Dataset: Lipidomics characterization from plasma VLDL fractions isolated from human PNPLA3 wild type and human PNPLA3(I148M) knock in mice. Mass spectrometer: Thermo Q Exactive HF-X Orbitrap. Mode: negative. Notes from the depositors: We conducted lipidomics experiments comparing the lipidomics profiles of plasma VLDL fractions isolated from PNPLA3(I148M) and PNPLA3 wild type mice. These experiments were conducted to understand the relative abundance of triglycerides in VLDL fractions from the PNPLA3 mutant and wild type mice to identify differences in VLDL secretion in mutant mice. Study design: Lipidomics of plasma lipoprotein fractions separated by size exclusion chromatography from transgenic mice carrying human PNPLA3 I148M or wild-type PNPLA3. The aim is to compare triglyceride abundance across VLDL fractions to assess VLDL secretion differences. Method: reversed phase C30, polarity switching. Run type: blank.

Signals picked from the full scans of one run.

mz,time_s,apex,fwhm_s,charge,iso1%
540.8576,594,7.3e4,7,-,-
467.9488,594,4.7e4,6,-,-
814.6014,596,7.8e4,14,-,-
610.8419,596,6.3e4,5,-,-
372.1274,597,5.7e4,10,-,-
726.6458,597,8.0e4,22,-,-
230.0412,597,6.3e4,14,-,-
415.9242,597,5.8e4,11,-,-
243.0605,597,4.9e4,6,-,-
562.8740,598,8.8e4,4,-,-
250.9804,598,8.8e4,6,-,-
253.1449,598,6.1e4,8,-,-
301.5250,598,6.1e4,11,-,-
248.8297,599,1.2e5,10,-,-
582.9087,599,6.6e4,19,-,-
735.5807,600,5.4e4,10,-,-
838.9479,601,8.5e4,23,-,-
550.9449,601,5.7e4,7,-,-
688.9576,602,6.9e4,19,-,-
245.9889,602,6.9e4,4,-,-
362.9413,603,8.2e4,17,-,-
236.9297,603,7.4e4,12,-,-
359.1081,604,7.9e4,19,-,-
540.8575,605,9.0e4,24,-,-
294.9538,605,7.2e4,13,-,-
334.0265,605,6.9e4,17,-,-
248.7295,606,1.1e5,16,-,-
224.9116,607,1.4e5,20,-,-
249.2144,607,1.2e5,4,-,-
237.0755,608,7.6e4,27,-,-
343.1239,608,7.2e4,45,-,-
230.0413,608,6.8e4,23,-,-
642.8066,608,5.4e4,8,-,-
317.0966,609,5.7e4,10,-,-
224.9072,610,1.2e5,12,-,-
353.9546,610,7.7e4,21,-,-
582.8816,610,6.2e4,7,-,-
367.1350,610,5.0e4,5,-,-
243.0605,612,6.7e4,11,-,-
330.1117,613,9.5e4,30,-,-
770.5751,613,7.7e4,6,-,-
538.9262,613,9.7e4,57,-,-
249.9639,613,9.2e4,21,-,-
299.0978,613,9.2e4,42,-,-
472.9360,613,7.7e4,31,-,-
550.9448,614,6.6e4,9,-,-
253.1447,614,6.0e4,8,-,-
249.1172,618,1.0e5,11,-,-
242.1764,620,1.0e5,32,-,-
250.1591,620,9.8e4,56,-,-
253.1448,620,6.6e4,6,-,-
482.9576,620,7.7e4,12,-,-
582.9085,620,6.4e4,13,-,-
415.9249,620,5.8e4,14,-,-
769.5717,621,1.2e5,34,-,-
224.9116,622,1.3e5,11,-,-
702.5878,623,1.5e5,36,-,-
250.9804,623,1.1e5,35,-,-
228.9053,623,7.4e4,5,-,-
552.9424,623,6.8e4,21,-,-
248.8270,624,1.0e5,20,-,-
314.9092,625,1.4e5,9,-,-
562.8742,625,1.4e5,9,-,-
726.6451,625,9.5e4,38,-,-
362.8758,625,8.5e4,9,-,-
236.9299,625,7.8e4,13,-,-
814.6013,625,6.4e4,10,-,-
212.9789,627,8.9e4,216,-,-
325.1843,627,8.8e4,40,-,-
249.9639,628,1.1e5,16,-,-
248.8315,628,1.1e5,23,-,-
247.7958,629,9.9e4,74,-,-
640.8094,629,7.0e4,15,-,-
248.9365,630,1.5e5,6,-,-
280.0897,630,7.9e4,10,-,-
550.8805,630,7.9e4,11,-,-
552.9419,631,6.8e4,5,-,-
616.8698,631,6.1e4,6,-,-
536.8640,632,8.3e4,18,-,-
582.9089,632,6.7e4,13,-,-
500.9062,633,8.2e4,14,-,-
610.8418,633,6.8e4,14,-,-
267.0678,634,7.4e4,9,-,-
542.8540,634,5.4e4,6,-,-
624.8597,635,7.5e4,18,-,-
362.9413,636,8.7e4,19,-,-
458.8947,636,6.6e4,10,-,-
514.9210,636,6.1e4,13,-,-
201.0988,637,9.7e4,14,-,-
534.9314,637,6.8e4,11,-,-
243.0604,638,1.0e5,9,-,-
224.9075,640,1.5e5,19,-,-
372.1271,641,8.1e4,4,-,-
248.8280,642,1.1e5,18,-,-
230.0412,642,8.0e4,11,-,-
482.9575,642,7.7e4,18,-,-
231.0482,642,5.8e4,10,-,-
249.9639,643,8.2e4,8,-,-
357.0643,643,5.4e4,4,-,-
330.1119,644,1.2e5,25,-,-
562.8742,645,1.2e5,11,-,-
301.5279,645,7.0e4,7,-,-
314.9097,645,6.1e4,6,-,-
393.9434,647,5.8e4,7,-,-
403.0930,648,8.7e4,66,-,-
343.1241,648,7.6e4,27,-,-
652.8289,648,7.6e4,24,-,-
249.9637,649,1.0e5,6,-,-
219.0983,649,8.0e4,32,-,-
500.9068,649,5.0e4,8,-,-
550.8803,650,9.1e4,26,-,-
540.8580,651,8.9e4,54,-,-
287.0696,651,5.9e4,5,-,-
727.6003,651,7.2e4,16,-,-
237.0755,651,6.8e4,8,-,-
325.1843,651,6.6e4,19,-,-
514.8935,652,1.4e5,22,-,-
346.9973,652,1.1e5,20,-,-
415.9250,652,6.7e4,10,-,-
688.9580,653,5.8e4,5,-,-
224.9102,654,1.4e5,17,-,-
316.9604,654,5.1e4,7,-,-
484.9548,655,8.9e4,80,-,-
253.1447,655,6.5e4,9,-,-
747.6172,656,9.2e4,33,-,-
212.9789,656,8.6e4,39,-,-
726.6451,656,8.1e4,11,-,-
458.8947,656,6.7e4,7,-,-
334.0264,656,6.5e4,8,-,-
482.9573,657,8.4e4,14,-,-
243.0604,657,6.5e4,23,-,-
443.1506,657,6.2e4,10,-,-
362.8761,657,5.6e4,16,-,-
249.9634,658,7.5e4,16,-,-
224.9059,658,1.2e5,11,-,-
299.0978,658,9.7e4,51,-,-
538.9263,658,8.6e4,13,-,-
230.0413,659,7.4e4,7,-,-
247.7958,660,1.0e5,14,-,-
640.8099,660,8.3e4,31,-,-
658.8190,661,6.4e4,7,-,-
267.0678,662,9.1e4,17,-,-
280.0896,662,9.0e4,27,-,-
248.8319,662,6.8e4,10,-,-
393.9436,663,6.8e4,10,-,-
369.1030,664,6.7e4,6,-,-
456.8979,664,6.0e4,4,-,-
554.8735,665,8.2e4,56,-,-
249.2143,665,7.9e4,7,-,-
536.8638,665,7.8e4,54,-,-
642.8077,666,5.7e4,13,-,-
624.8588,666,7.4e4,21,-,-
367.1354,666,6.4e4,18,-,-
346.9973,666,6.3e4,11,-,-
337.9063,667,1.0e5,11,-,-
726.6455,667,8.6e4,27,-,-
399.9600,668,5.1e4,7,-,-
334.0263,669,6.9e4,7,-,-
249.1170,670,1.1e5,59,-,-
552.9425,670,5.0e4,6,-,-
249.9636,671,1.3e5,12,-,-
228.9052,671,6.2e4,7,-,-
582.9079,672,5.6e4,5,-,-
325.1842,673,7.8e4,7,-,-
224.9090,674,1.4e5,12,-,-
562.8743,674,6.5e4,8,-,-
538.9260,675,7.3e4,26,-,-
362.9412,675,6.6e4,8,-,-
440.8896,675,6.3e4,7,-,-
248.7297,676,1.0e5,10,-,-
304.9142,676,7.6e4,9,-,-
652.8285,677,7.6e4,21,-,-
372.9015,677,5.5e4,6,-,-
247.7957,678,1.1e5,23,-,-
250.1592,680,1.1e5,97,-,-
343.1240,680,8.6e4,37,-,-
224.9058,681,1.4e5,8,-,-
242.1764,681,1.2e5,53,-,-
243.0604,681,9.5e4,6,-,-
280.0897,681,6.9e4,19,-,-
230.0414,681,6.9e4,11,-,-
642.8065,681,5.9e4,13,-,-
325.1842,681,8.6e4,16,-,-
838.9473,681,8.0e4,11,-,-
337.9062,682,1.3e5,25,-,-
236.9298,682,1.2e5,19,-,-
250.9804,682,1.1e5,53,-,-
228.9052,682,9.7e4,15,-,-
362.8759,682,7.1e4,15,-,-
301.5257,684,7.6e4,29,-,-
245.9888,684,5.7e4,6,-,-
249.9639,685,9.1e4,19,-,-
840.9447,685,6.6e4,5,-,-
353.9546,687,1.0e5,33,-,-
582.8817,688,8.3e4,28,-,-
814.6020,688,7.4e4,6,-,-
550.8802,688,7.3e4,9,-,-
393.9431,688,6.4e4,13,-,-
458.8944,688,6.2e4,10,-,-
330.1117,690,9.6e4,22,-,-
